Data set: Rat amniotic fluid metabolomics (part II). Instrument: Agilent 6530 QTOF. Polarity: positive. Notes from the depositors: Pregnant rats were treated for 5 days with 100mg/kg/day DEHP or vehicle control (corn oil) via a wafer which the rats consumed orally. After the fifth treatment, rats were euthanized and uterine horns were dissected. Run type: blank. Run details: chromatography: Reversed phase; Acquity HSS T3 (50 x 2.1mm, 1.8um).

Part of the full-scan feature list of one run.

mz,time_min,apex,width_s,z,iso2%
686.345,12.20,3.9e3,7,-,-
312.218,12.24,4.8e3,7,1,-
230.079,12.24,4.4e3,5,-,-
208.098,12.25,9.5e3,5,-,-
347.162,12.27,4.1e3,6,-,-
632.724,12.29,1.3e4,5,-,-
632.925,12.29,8.2e3,6,-,-
632.325,12.29,7.1e3,6,1,-
585.272,12.29,2.0e4,7,1,10
632.525,12.29,1.2e4,5,-,-
790.655,12.29,4.7e3,5,-,-
790.407,12.29,4.3e3,6,2,-
633.126,12.29,4.2e3,6,-,-
857.425,12.31,6.0e3,6,-,-
857.225,12.31,5.1e3,6,-,-
714.686,12.31,4.9e3,7,3,-
857.827,12.31,4.2e3,6,-,-
714.519,12.31,3.8e3,7,3,-
857.625,12.33,5.0e3,6,-,-
362.118,12.37,2.4e4,5,1,7
384.100,12.37,4.8e3,5,1,-
763.570,12.48,3.6e3,5,1,-
763.766,12.49,7.1e3,6,1,-
764.168,12.49,6.9e3,5,-,-
764.369,12.49,4.8e3,5,-,-
763.967,12.49,9.4e3,5,-,-
332.244,12.54,6.3e3,5,1,-
521.763,12.54,4.9e3,5,2,-
532.755,12.54,4.0e3,5,2,-
619.337,12.55,7.8e3,4,2,-
384.205,12.55,3.9e3,4,2,-
312.218,12.56,4.2e3,6,-,-
127.986,12.59,3.8e3,245,-,-
312.067,12.60,4.6e3,5,1,9
299.111,12.68,7.7e3,5,1,-
691.586,12.74,5.9e3,4,2,-
676.667,12.74,5.1e3,6,3,-
501.708,12.74,5.0e3,5,2,-
553.668,12.74,3.9e3,6,-,-
681.849,12.74,2.2e4,5,2,-
482.734,12.74,8.8e3,5,2,-
553.472,12.74,4.9e3,3,-,-
553.271,12.74,3.6e3,4,-,-
687.592,12.75,4.3e3,5,2,-
553.265,12.75,4.1e3,8,1,-
735.677,12.76,7.3e3,6,1,27
556.252,12.76,4.7e3,6,-,-
730.354,12.77,7.5e3,6,3,-
556.001,12.77,4.9e3,5,2,-
442.209,12.77,3.7e3,5,-,-
552.259,12.78,2.7e4,5,-,-
552.008,12.78,2.0e4,5,2,-
552.759,12.78,8.1e3,5,-,-
442.008,12.78,4.8e3,5,-,-
736.010,12.79,8.6e3,5,3,-
302.233,12.86,9.2e3,11,1,-
492.229,12.89,1.6e4,5,3,-
656.131,12.94,1.2e4,5,-,-
791.993,12.94,7.2e3,6,1,-
792.395,12.94,4.9e3,6,-,-
655.731,12.94,2.7e4,6,-,-
819.165,12.94,2.5e4,6,2,-
655.931,12.94,2.1e4,6,-,-
655.331,12.94,1.4e4,6,1,-
818.915,12.94,1.4e4,6,1,-
792.194,12.94,7.8e3,5,-,-
663.320,12.94,5.8e3,6,-,-
663.121,12.94,5.5e3,6,-,-
663.522,12.94,4.0e3,6,1,-
819.414,12.95,2.6e4,5,1,-
791.795,12.95,7.0e3,6,1,-
332.244,13.01,5.2e3,6,1,-
225.114,13.01,4.6e3,5,-,-
275.061,13.04,1.3e4,6,1,15
158.547,13.04,7.6e3,5,-,-
191.107,13.05,1.6e4,5,1,-
254.141,13.05,1.0e4,5,1,-
237.113,13.05,5.0e3,4,-,-
307.088,13.06,2.1e4,5,1,-
138.034,13.06,1.7e4,6,-,-
240.160,13.06,1.4e4,5,-,-
205.122,13.06,1.4e4,5,1,-
321.066,13.06,6.7e3,6,1,-
591.318,13.09,7.3e3,5,1,-
237.110,13.15,4.0e3,6,-,-
354.053,13.16,3.8e3,5,-,-
332.071,13.17,1.3e4,5,1,-
593.334,13.19,5.3e3,5,1,-
302.233,13.20,4.8e3,7,1,-
609.330,13.21,3.8e3,6,2,-
237.103,13.35,1.6e4,5,1,-
595.351,13.41,6.2e3,5,1,-
369.146,13.44,1.2e4,5,1,-
361.202,13.45,6.2e3,5,1,-
347.161,13.53,2.0e4,5,1,-
236.072,13.54,6.1e3,5,-,-
132.003,13.55,4.8e3,623,-,-
483.246,13.55,1.1e4,5,1,-
482.995,13.55,1.0e4,5,2,-
946.009,13.55,6.0e3,5,2,-
643.660,13.55,5.4e3,6,3,-
601.962,13.55,3.9e3,5,3,-
648.033,13.65,7.8e3,5,2,-
851.063,13.66,1.5e4,5,3,-
858.392,13.66,1.1e4,4,3,-
648.284,13.66,1.1e4,5,2,-
464.218,13.66,1.0e4,5,1,-
648.036,13.66,8.0e3,6,2,-
863.712,13.66,5.5e3,4,3,-
314.233,13.70,7.4e3,10,1,-
729.120,13.71,1.1e4,6,-,-
583.295,13.71,7.6e3,6,-,-
728.870,13.72,1.2e4,6,2,-
728.620,13.72,7.2e3,6,1,-
583.496,13.72,6.9e3,5,-,-
583.697,13.72,3.9e3,6,-,-
583.096,13.73,5.3e3,6,-,-
225.111,13.75,6.7e3,4,1,-
369.145,13.95,4.1e3,5,1,-
347.161,13.96,2.2e4,5,1,-
565.263,14.00,3.7e3,5,1,-
172.977,14.05,2.2e4,679,-,-
315.134,14.06,7.1e3,5,1,-
689.843,14.06,6.4e3,5,-,-
689.593,14.07,4.9e3,4,2,-
148.534,14.09,5.6e3,5,-,-
128.018,14.09,5.1e3,6,-,-
337.106,14.09,5.0e3,337,1,-
502.296,14.10,5.8e3,5,1,-
683.643,14.15,8.0e3,5,3,-
670.994,14.15,7.8e3,5,3,-
513.234,14.15,7.0e3,5,2,-
678.321,14.15,6.1e3,5,3,-
512.984,14.15,6.1e3,5,2,-
241.142,14.17,6.3e3,7,1,-
248.168,14.20,4.6e3,4,-,-
277.105,14.20,4.5e3,5,-,-
310.143,14.24,7.3e3,5,-,-
265.145,14.28,1.2e4,7,1,-
287.126,14.28,7.4e3,5,-,-
151.075,14.28,5.0e3,5,-,-
247.134,14.28,4.9e3,5,-,-
172.563,14.28,4.3e3,5,-,-
264.136,14.28,4.1e3,5,-,-
304.264,14.29,6.7e3,5,1,-
197.115,14.31,5.0e3,5,-,-
213.147,14.41,5.7e3,5,-,-
314.233,14.43,2.3e4,5,1,6
563.248,14.45,3.8e3,6,1,13
315.134,14.47,8.6e3,5,1,-
182.118,14.54,6.2e3,6,1,-
261.112,14.55,1.3e4,6,1,-
301.142,14.60,4.5e3,5,-,-
358.260,14.62,7.1e3,7,1,-
191.164,14.62,3.7e3,7,-,-
283.165,14.64,3.7e3,5,-,-
245.114,14.68,6.6e3,3,1,-
238.178,14.70,4.5e3,5,-,-
321.133,14.73,5.2e3,5,1,-
284.093,14.75,3.7e3,5,2,-
389.164,14.77,5.1e3,4,1,-
277.142,14.90,4.3e3,14,-,-
142.967,14.90,6.3e3,412,-,-
209.117,14.96,6.8e3,5,-,-
177.057,15.00,6.2e3,5,1,-
334.238,15.10,3.8e3,5,1,-
151.557,15.10,3.7e3,6,-,-
307.087,15.10,3.8e3,6,-,-
657.685,15.11,4.2e3,5,3,-
490.207,15.17,6.7e3,4,1,8
273.110,15.20,1.8e4,5,1,-
233.119,15.20,4.9e3,5,-,-
278.189,15.26,3.7e3,5,-,-
158.154,15.27,1.7e4,5,1,-
180.136,15.27,1.6e4,6,1,-
419.175,15.30,5.2e3,5,1,-
259.131,15.34,2.7e4,5,1,-
328.249,15.34,2.0e4,5,1,-
219.138,15.34,3.6e3,5,-,-
254.176,15.35,5.7e3,5,-,-
583.255,15.36,4.1e3,6,-,-
616.255,15.36,3.7e3,6,1,17
448.148,15.37,5.7e3,10,1,12
489.174,15.38,2.2e4,12,1,11
480.174,15.38,8.6e3,11,1,12
271.206,15.40,1.3e4,12,1,-
413.138,15.40,9.2e3,12,1,10
391.210,15.43,3.9e3,10,1,-
310.109,15.47,7.8e3,5,1,-
265.177,15.53,4.9e3,6,1,-
251.128,15.55,4.0e3,6,1,-
143.996,15.55,6.5e3,211,-,-
352.042,15.61,2.7e4,6,1,13
374.025,15.62,6.0e3,5,1,14
110.009,15.71,7.1e3,433,-,-
320.081,15.71,1.4e4,5,-,-
139.051,15.71,8.5e3,5,-,-
336.054,15.71,8.4e3,5,-,-
151.539,15.71,7.2e3,5,2,-
325.060,15.72,2.3e4,5,-,-
279.056,15.72,1.7e4,5,1,5
241.108,15.72,1.4e4,5,1,-
118.036,15.72,1.4e4,5,-,-
519.156,15.72,1.3e4,4,1,-
326.051,15.72,1.2e4,8,-,-
130.534,15.72,8.6e3,5,-,-
380.130,15.72,4.8e3,3,2,-
759.253,15.72,4.4e3,3,1,-
285.073,15.73,6.0e3,6,-,-
255.580,15.75,4.9e3,4,-,-
509.149,15.76,1.5e4,4,1,-
739.244,15.76,4.3e3,4,1,16
277.141,15.76,1.3e4,4,1,-
274.184,15.76,5.4e3,5,1,-
230.094,15.77,1.5e4,6,-,-
367.075,15.77,8.5e3,5,1,71
250.076,15.78,2.3e4,4,2,-
253.085,15.78,2.2e4,5,1,-
351.103,15.78,1.9e4,6,1,6
185.096,15.78,1.5e4,6,1,-
729.237,15.78,1.1e4,3,1,15
275.067,15.78,9.9e3,4,1,-
269.052,15.78,7.0e3,5,-,-
357.067,15.78,6.9e3,5,1,-
505.160,15.78,4.1e3,4,1,-
176.056,15.78,4.0e3,7,2,-
342.102,15.79,8.3e3,5,1,-
316.058,15.79,7.0e3,6,-,-
135.530,15.79,5.4e3,5,-,-
340.249,15.83,4.4e3,6,-,-
266.173,15.85,2.5e4,5,1,-
244.191,15.85,1.3e4,5,-,-
226.180,15.85,9.5e3,5,-,-
271.088,15.88,6.7e3,7,-,-
223.133,15.88,5.3e3,4,-,-
245.116,15.89,1.1e4,5,-,-
247.132,15.98,4.7e3,6,-,-
186.988,15.98,4.0e3,77,-,-
491.190,16.01,3.8e3,11,-,-
274.184,16.04,5.6e3,5,-,-
97.970,16.06,5.7e3,474,-,-
182.985,16.08,1.0e4,661,-,-
246.081,16.11,9.0e3,5,1,-
121.100,16.11,8.0e3,5,1,-
167.106,16.11,5.5e3,5,-,-
253.146,16.11,4.3e3,5,-,-
292.087,16.11,4.0e3,5,-,-
228.196,16.16,1.9e4,6,1,-
168.984,16.21,4.5e3,310,-,-
186.990,16.25,3.6e3,4,-,-
777.694,16.26,1.5e4,5,1,-
142.968,16.30,6.5e3,238,-,-
273.104,16.36,4.7e3,5,1,-
275.126,16.36,4.2e3,6,-,-
330.265,16.37,8.1e3,8,1,-
121.099,16.41,6.7e3,6,-,-
167.106,16.41,5.1e3,5,-,-
246.081,16.41,4.8e3,6,-,-
429.240,16.46,1.9e4,5,1,6
404.207,16.48,5.5e3,5,1,-
425.137,16.48,4.9e3,5,1,-
410.165,16.49,1.9e4,6,1,-
387.181,16.49,1.3e4,5,1,-
213.069,16.49,4.4e3,5,2,-
418.221,16.49,3.6e3,6,1,-
355.174,16.51,5.5e3,4,1,-
289.178,16.53,4.1e3,6,1,-
299.142,16.55,4.6e3,8,1,-
213.148,16.56,3.8e3,6,-,-
224.097,16.56,1.1e4,5,-,-
253.143,16.56,7.7e3,4,-,-
271.089,16.56,7.1e3,6,-,-
270.102,16.57,3.7e3,5,-,-
265.142,16.61,1.2e4,4,1,-
342.264,16.61,9.8e3,5,1,6
194.118,16.61,4.9e3,121,-,-
225.148,16.62,5.0e3,5,1,-
340.154,16.70,4.2e3,6,-,-
343.155,16.70,4.2e3,6,1,-
366.264,16.72,4.1e3,5,1,-
342.265,16.78,2.3e4,5,1,-
143.032,16.81,3.9e3,76,-,-
140.993,16.83,3.8e3,7,-,-
324.143,16.84,4.1e3,4,-,-
245.150,16.89,4.0e3,6,-,-
342.264,16.92,1.3e4,7,-,-
140.991,16.97,3.6e3,5,-,-
274.275,17.02,1.5e4,5,1,-
140.994,17.02,3.6e3,5,-,-
273.110,17.03,1.1e4,5,1,-
342.264,17.10,1.0e4,6,1,-
276.199,17.10,6.1e3,5,1,-
249.112,17.11,5.5e3,4,1,-
491.190,17.24,1.2e4,12,1,10
482.189,17.24,5.5e3,12,-,-
415.154,17.26,4.8e3,11,-,-
585.271,17.26,4.6e3,5,1,12
300.200,17.29,1.6e4,5,1,7
342.264,17.30,1.1e4,5,1,-
271.169,17.30,3.7e3,6,-,-
230.249,17.31,7.7e3,5,1,-
311.189,17.31,1.9e4,5,1,-
195.584,17.31,6.5e3,5,-,-
96.962,17.36,4.7e3,615,-,-
158.052,17.37,4.3e3,7,-,-
195.103,17.38,9.2e3,6,-,-
153.573,17.43,6.8e3,4,-,-
283.242,17.43,4.7e3,9,-,-
290.271,17.44,1.0e4,5,1,-
249.147,17.44,5.5e3,4,-,-
290.269,17.46,1.2e4,6,1,-
194.148,17.55,7.1e3,4,-,-
172.170,17.56,1.8e4,5,1,-
263.129,17.59,1.5e4,5,1,-
360.113,17.59,6.9e3,5,1,-
83.086,17.59,5.1e3,5,-,-
319.087,17.60,7.4e3,5,1,-
180.560,17.60,6.1e3,5,-,-
458.217,17.63,1.1e4,5,1,-
436.235,17.64,1.0e4,5,1,-
237.595,17.65,4.1e3,5,-,-
123.004,17.66,5.4e3,546,-,-
344.280,17.67,7.7e3,5,1,-
295.192,17.68,8.8e3,6,1,-
317.174,17.68,5.5e3,5,1,-
273.186,17.68,4.5e3,5,-,-
289.142,17.69,7.5e3,5,1,-
279.100,17.69,5.6e3,5,1,-
430.316,17.69,4.4e3,5,-,-
353.231,17.71,4.5e3,6,-,-
230.248,17.71,6.6e3,6,1,-
279.155,17.75,3.8e3,6,-,-
432.312,17.78,2.0e4,5,1,5
488.270,17.78,1.1e4,5,1,-
472.304,17.78,1.0e4,5,1,-
414.301,17.79,1.3e4,5,1,7
285.137,17.82,5.7e3,5,-,-
324.103,17.83,3.6e3,7,-,-
140.994,17.87,4.0e3,18,-,-
519.330,17.88,7.1e3,5,1,7
277.143,17.88,4.6e3,5,-,-
237.151,17.88,4.0e3,6,-,-
409.259,17.89,4.0e3,3,1,-
356.281,17.91,2.4e4,5,1,-
245.121,17.94,5.0e3,5,-,-
301.134,17.98,4.7e3,5,-,-
140.990,18.02,4.4e3,9,-,-
392.279,18.02,3.7e3,5,1,-
257.118,18.03,3.7e3,7,1,-
316.096,18.05,2.5e4,5,1,-
387.253,18.12,6.2e3,4,1,-
409.235,18.12,5.5e3,4,1,12
279.158,18.15,3.8e3,6,-,-
239.162,18.17,2.3e4,5,1,-
310.142,18.17,5.0e3,4,-,-
197.553,18.18,1.2e4,4,2,-
288.159,18.18,6.7e3,5,1,-
177.040,18.18,6.4e3,4,2,-
172.112,18.18,5.2e3,5,-,-
315.124,18.19,9.7e3,4,1,-
651.223,18.19,7.1e3,4,1,13
399.075,18.19,5.8e3,4,1,-
399.077,18.20,5.6e3,6,1,-
225.146,18.20,4.0e3,5,-,-
368.280,18.22,6.7e3,5,-,-
275.162,18.24,4.0e3,4,1,-
579.212,18.26,4.6e3,6,1,-
347.222,18.27,8.0e3,6,1,-
563.247,18.27,5.5e3,6,1,11
250.112,18.29,4.7e3,7,-,-
195.138,18.36,1.2e4,5,1,-
117.046,18.36,4.5e3,5,-,-
233.087,18.37,6.9e3,6,-,-
273.111,18.37,6.5e3,5,-,-
274.112,18.37,4.3e3,5,-,-
285.104,18.38,8.1e3,5,-,-
279.143,18.38,3.8e3,4,-,-
238.112,18.39,1.6e4,5,-,-
243.093,18.39,5.1e3,5,-,-
197.086,18.39,4.5e3,7,-,-
211.135,18.39,4.2e3,5,-,-
284.118,18.40,3.7e3,5,-,-
306.111,18.51,6.6e3,5,-,-
140.993,18.51,4.5e3,24,-,-
113.964,18.52,4.9e3,493,-,-
456.333,18.53,1.3e4,5,1,7
357.021,18.54,5.8e3,5,1,41
407.243,18.56,4.2e3,6,1,-
140.994,18.58,4.5e3,4,-,-
250.112,18.61,5.4e3,5,-,-
143.031,18.64,4.5e3,23,-,-
281.174,18.67,7.4e3,4,-,-
388.306,18.67,4.8e3,5,-,-
583.758,18.69,1.3e4,6,1,-
613.266,18.69,7.5e3,5,1,19
582.247,18.69,6.2e3,6,-,-
631.277,18.69,4.9e3,5,1,16
523.287,18.69,4.7e3,5,1,15
583.755,18.70,1.2e4,4,1,-
645.291,18.70,1.1e4,5,1,16
